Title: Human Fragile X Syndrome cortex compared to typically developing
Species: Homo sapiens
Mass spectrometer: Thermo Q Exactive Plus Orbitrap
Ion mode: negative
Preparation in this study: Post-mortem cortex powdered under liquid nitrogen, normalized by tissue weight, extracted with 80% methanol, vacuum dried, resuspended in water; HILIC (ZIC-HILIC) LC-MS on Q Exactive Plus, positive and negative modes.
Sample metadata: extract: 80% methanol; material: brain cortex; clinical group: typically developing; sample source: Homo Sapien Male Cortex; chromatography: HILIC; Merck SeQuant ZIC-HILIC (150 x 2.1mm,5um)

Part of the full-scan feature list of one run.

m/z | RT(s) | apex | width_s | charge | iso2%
902.642 | 87 | 2.0e5 | 10 | 1 | -
838.561 | 87 | 1.8e5 | 10 | 1 | 20
812.545 | 87 | 8.1e4 | 10 | 1 | -
809.520 | 87 | 8.1e4 | 13 | - | -
909.552 | 87 | 6.8e4 | 12 | 1 | 28
814.561 | 87 | 5.9e4 | 10 | - | -
404.761 | 87 | 5.8e4 | 9 | 2 | -
87.618 | 87 | 4.9e4 | 10 | - | -
862.609 | 87 | 4.1e4 | 12 | 1 | -
603.381 | 87 | 4.0e4 | 9 | - | -
353.216 | 87 | 4.0e4 | 20 | - | -
223.028 | 87 | 1.4e5 | 26 | - | -
418.777 | 87 | 8.5e4 | 11 | 1 | -
294.651 | 87 | 6.3e4 | 20 | - | -
561.380 | 87 | 5.3e4 | 13 | 1 | -
407.785 | 87 | 3.3e4 | 6 | - | -
678.398 | 87 | 3.0e4 | 16 | 1 | -
704.921 | 88 | 2.3e5 | 10 | 2 | -
239.060 | 88 | 1.5e5 | 25 | - | -
878.604 | 88 | 1.5e5 | 12 | 1 | 25
918.634 | 88 | 1.3e5 | 10 | 1 | -
932.652 | 88 | 9.3e4 | 13 | 1 | -
341.196 | 88 | 7.9e4 | 23 | - | -
370.279 | 88 | 6.9e4 | 15 | 1 | -
313.079 | 88 | 6.3e4 | 17 | - | -
886.607 | 88 | 6.0e4 | 10 | - | -
876.626 | 88 | 5.2e4 | 10 | - | -
149.009 | 88 | 4.8e4 | 12 | - | -
864.568 | 88 | 4.1e4 | 9 | - | -
405.769 | 88 | 3.8e4 | 12 | 2 | -
590.369 | 88 | 3.6e4 | 7 | - | -
874.610 | 88 | 3.5e4 | 10 | - | -
297.047 | 89 | 3.9e4 | 21 | - | -
892.619 | 90 | 2.5e5 | 12 | 1 | 21
285.271 | 90 | 1.6e5 | 23 | - | -
733.907 | 90 | 1.4e5 | 9 | 2 | -
916.657 | 90 | 1.1e5 | 12 | 1 | -
778.940 | 90 | 1.0e5 | 12 | 2 | -
920.651 | 90 | 1.0e5 | 13 | 1 | -
311.296 | 90 | 7.6e4 | 18 | 1 | -
